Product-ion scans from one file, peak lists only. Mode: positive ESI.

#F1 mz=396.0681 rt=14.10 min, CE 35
strong (>30%): 316.121
medium (5-30%): 220.040 316.098
weak (<5%): 182.067 220.026 221.049 221.070 221.084 379.112

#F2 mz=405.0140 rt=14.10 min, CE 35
strong (>30%): 273.016 290.019 315.028 361.036
medium (5-30%): 228.032 229.040 229.055 229.092 269.002 269.021 272.997 288.991 289.011 289.998 301.998 302.020 315.005 316.031 317.059 317.083 318.015 344.032 345.985 346.012 361.007 362.010 362.039 388.024

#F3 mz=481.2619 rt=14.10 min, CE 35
strong (>30%): 423.142 423.178 437.252
medium (5-30%): 305.109 437.214

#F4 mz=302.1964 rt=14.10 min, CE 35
strong (>30%): 99.082 141.094 159.106 243.115 243.131
medium (5-30%): 85.030 116.073 125.099 132.105 144.105 145.053 244.118 244.134 259.131 259.149 267.130 274.999 275.018 278.864 279.921 284.082 284.120 285.139 285.174 285.195
weak (<5%): 257.145 284.103 297.932

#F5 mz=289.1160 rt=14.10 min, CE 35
strong (>30%): 168.106 201.094 202.078 202.090 247.097 247.114 247.885 247.901 265.895 265.913 271.096 271.115 273.106 273.125
medium (5-30%): 202.109 215.119 215.132 216.122 216.135 243.104 248.117 261.112 261.130 271.084 271.128 272.083 272.101 272.119

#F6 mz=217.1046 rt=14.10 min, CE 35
strong (>30%): 172.076
medium (5-30%): 171.117 176.972 190.086 194.974 198.113 199.112 205.035
weak (<5%): 84.081 144.081 155.070 157.101 174.102 175.075 176.071 188.118 189.091 189.102 189.128 193.990 194.996 196.030 199.076 200.071 200.092 200.107 200.128 214.041

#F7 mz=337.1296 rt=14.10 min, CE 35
strong (>30%): 114.068
medium (5-30%): 224.076
weak (<5%): 115.071 224.062 319.103 319.138 319.162 320.159

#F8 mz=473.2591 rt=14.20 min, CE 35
strong (>30%): 147.068 175.100 191.095 251.155 279.132 339.212 341.191 455.225
medium (5-30%): 163.099 239.155 251.139 265.154 283.183 295.163 297.163 309.177 323.180 327.212 339.186 353.229 367.209 383.241 411.237 415.233 415.269 427.232 428.274 456.229

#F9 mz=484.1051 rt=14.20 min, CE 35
strong (>30%): 404.129
medium (5-30%): 148.053
weak (<5%): 176.075 177.089 294.088 294.109 307.075 307.101 307.125 345.123 372.135 386.120 386.151 387.127 387.159 405.166

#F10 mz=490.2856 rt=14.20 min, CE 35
strong (>30%): 473.164
medium (5-30%): 474.154
weak (<5%): 455.201

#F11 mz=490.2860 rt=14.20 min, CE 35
strong (>30%): 474.281
medium (5-30%): 177.116 279.152 323.156 367.180 385.189 385.220 427.233 429.212 429.249 456.271 474.315
weak (<5%): 191.096 207.127 221.144 265.172 279.132 309.200 323.180 339.212 341.192 353.229 367.209 371.210 371.241 411.203 411.238 456.229

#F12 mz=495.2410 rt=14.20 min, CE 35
strong (>30%): 437.396
